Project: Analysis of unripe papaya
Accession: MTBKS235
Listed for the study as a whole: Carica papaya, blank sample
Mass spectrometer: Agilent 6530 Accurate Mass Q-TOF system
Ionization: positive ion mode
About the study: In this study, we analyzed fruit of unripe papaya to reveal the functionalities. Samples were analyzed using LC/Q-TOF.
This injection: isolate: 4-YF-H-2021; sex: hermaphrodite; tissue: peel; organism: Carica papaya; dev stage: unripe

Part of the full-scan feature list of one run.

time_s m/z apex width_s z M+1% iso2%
2148 313.273 7.7e3 6 - - -
2148 282.278 1.1e4 6 1 21 -
2148 331.283 2.2e4 6 1 21 6
2159 484.381 3.4e3 20 - - -
2167 121.051 1.6e5 21 - - -
2167 922.010 6.1e4 21 1 22 -
2168 59.061 3.7e3 90 - - -
2170 369.428 4.0e3 26 - - -
2172 368.424 1.4e4 26 - - -
2175 488.394 1.2e4 16 1 32 -
2186 121.051 1.4e5 20 1 7 -
2186 922.010 5.2e4 21 - - -
2187 923.012 1.1e4 21 - - -
2190 540.446 3.3e3 9 1 37 -
2197 496.420 3.8e3 8 1 41 -
2200 228.195 3.7e3 8 - - -
2201 226.180 6.5e3 6 1 22 -
2201 452.394 5.0e3 7 - - -
2203 377.229 3.6e3 6 - - -
2206 408.363 4.4e3 8 1 34 -
2206 922.010 5.3e4 20 - - -
2206 122.053 9.8e3 20 - - -
2209 364.340 4.1e3 8 1 27 -
2209 121.051 1.5e5 20 - - -
2209 923.012 1.1e4 20 - - -
2215 417.336 8.1e3 7 1 36 -
2215 435.346 4.6e3 7 1 36 -
2215 457.328 3.3e3 8 1 38 -
2219 244.189 4.0e3 2 - - -
2220 226.180 4.6e3 7 - - -
2220 244.191 4.1e3 7 - - -
2221 228.195 6.5e3 7 1 20 -
2229 121.051 1.4e5 20 - - -
2231 922.010 5.2e4 20 1 20 -
2231 122.053 9.7e3 20 - - -
2249 122.053 9.8e3 20 - - -
2252 922.010 5.3e4 20 - - -
2252 121.051 1.5e5 20 - - -
2294 122.053 9.6e3 20 - - -
2295 121.051 1.5e5 20 - - -
2295 922.010 5.3e4 21 1 20 -
2296 359.315 7.4e3 7 1 28 -
2317 121.051 1.5e5 20 1 7 -
2317 922.010 5.3e4 20 1 21 -
2338 121.051 1.5e5 21 1 7 -
2338 922.010 5.2e4 21 1 21 -
2349 663.453 4.1e3 44 - - -
2351 763.516 3.2e3 35 - - -
2358 121.051 1.6e5 20 1 6 -
2358 923.012 1.0e4 20 - - -
2360 922.010 5.3e4 20 - - -
2381 121.051 1.5e5 21 1 6 -
2381 922.010 5.3e4 21 1 20 4
2401 923.012 1.1e4 21 - - -
2403 121.051 1.5e5 21 1 7 -
2403 922.010 5.2e4 21 - - -
2410 923.012 1.1e4 21 - - -
2425 121.051 1.6e5 21 - - -
2425 922.010 5.7e4 21 - - -
2428 391.283 4.4e4 9 - - -
2428 149.023 7.1e3 9 - - -
2429 392.287 1.2e4 9 - - -
2429 413.265 4.2e3 9 - - -
2447 427.377 2.2e4 13 1 31 8
2447 444.403 8.3e3 14 1 31 -
2447 449.359 7.4e3 15 - - -
2458 130.159 1.4e4 14 - - -
2464 102.127 3.2e3 15 - - -
2468 922.010 5.1e4 21 1 20 4
2468 122.053 1.0e4 20 - - -
2477 230.247 1.4e4 12 1 18 -
2482 304.299 1.0e4 12 - - -
2483 338.341 3.5e3 13 1 28 -
2493 59.061 3.8e3 44 - - -
2493 261.109 6.3e3 45 - - -
2500 284.330 8.6e3 18 - - -
2501 122.053 8.5e3 20 - - -
2510 101.071 1.4e4 68 - - -
2511 121.051 1.3e5 21 - - -
2511 922.010 5.8e4 21 1 21 -
2514 121.051 1.0e5 21 - - -
2521 122.053 8.4e3 20 - - -
2531 922.010 5.8e4 21 1 20 -
2535 121.139 4.3e3 1 - - -
2537 121.139 4.7e3 1 - - -
2540 121.051 1.1e5 21 - - -
2541 223.988 5.9e3 40 - - -
2542 182.962 9.6e3 42 - - -
2544 121.139 4.6e3 15 - - -
2545 122.053 6.6e3 20 - - -
2547 261.109 3.6e3 28 - - -
2552 923.012 1.1e4 21 1 20 -
2555 922.010 6.0e4 21 - - -
2572 140.974 4.9e3 3 - - -
2573 70.992 3.5e3 3 - - -
2574 140.962 7.2e3 3 - - -
2574 138.978 4.4e3 28 - - -
2575 184.985 1.0e4 26 - - -
2576 145.955 4.6e3 24 - - -
2576 121.051 7.6e4 21 - - -
2576 922.010 6.3e4 21 1 19 -
2577 186.980 4.2e3 25 - - -
2577 98.962 1.5e4 27 - - -
2577 124.964 1.4e4 28 - - -
2577 143.959 1.2e4 28 - - -
2577 99.969 9.2e3 27 - - -
2578 85.941 5.4e3 25 - - -
2578 101.964 4.2e3 26 - - -
2578 100.957 6.0e3 30 - - -
2578 113.948 3.3e3 16 - - -
2578 126.964 8.9e3 28 - - -
2578 139.987 4.4e3 25 - - -
2579 113.950 3.4e3 4 - - -
2580 140.990 4.8e3 10 - - -
2581 69.994 5.3e3 23 - - -
2582 128.960 3.4e3 29 - - -
2586 113.950 3.1e3 5 - - -
2588 158.970 3.2e3 10 - - -
2590 140.963 8.3e3 15 - - -
2591 182.972 3.2e3 5 - - -
2594 182.976 3.2e3 1 - - -
2595 122.053 4.3e3 21 - - -
2596 923.012 1.1e4 21 - - -
2598 182.974 3.5e3 2 - - -
2598 922.010 5.7e4 21 - - -
2598 121.051 5.7e4 21 - - -
2602 182.975 3.4e3 4 - - -
2602 140.960 6.5e3 9 - - -
2610 140.959 5.2e3 7 - - -
2617 182.979 4.1e3 26 - - -
2619 140.957 4.5e3 14 - - -
2620 922.010 5.8e4 21 1 20 -
2620 121.051 5.4e4 21 - - -
2631 182.980 4.0e3 61 - - -
2642 922.010 6.2e4 21 1 21 4
2642 121.051 4.8e4 21 1 7 -
2648 182.981 3.3e3 3 - - -
2662 122.053 3.6e3 21 - - -
2664 922.010 6.9e4 21 1 20 -
2664 121.051 4.6e4 21 - - -
2679 122.053 3.1e3 21 - - -
2685 922.010 6.7e4 21 1 21 4
2685 121.051 3.8e4 21 - - -
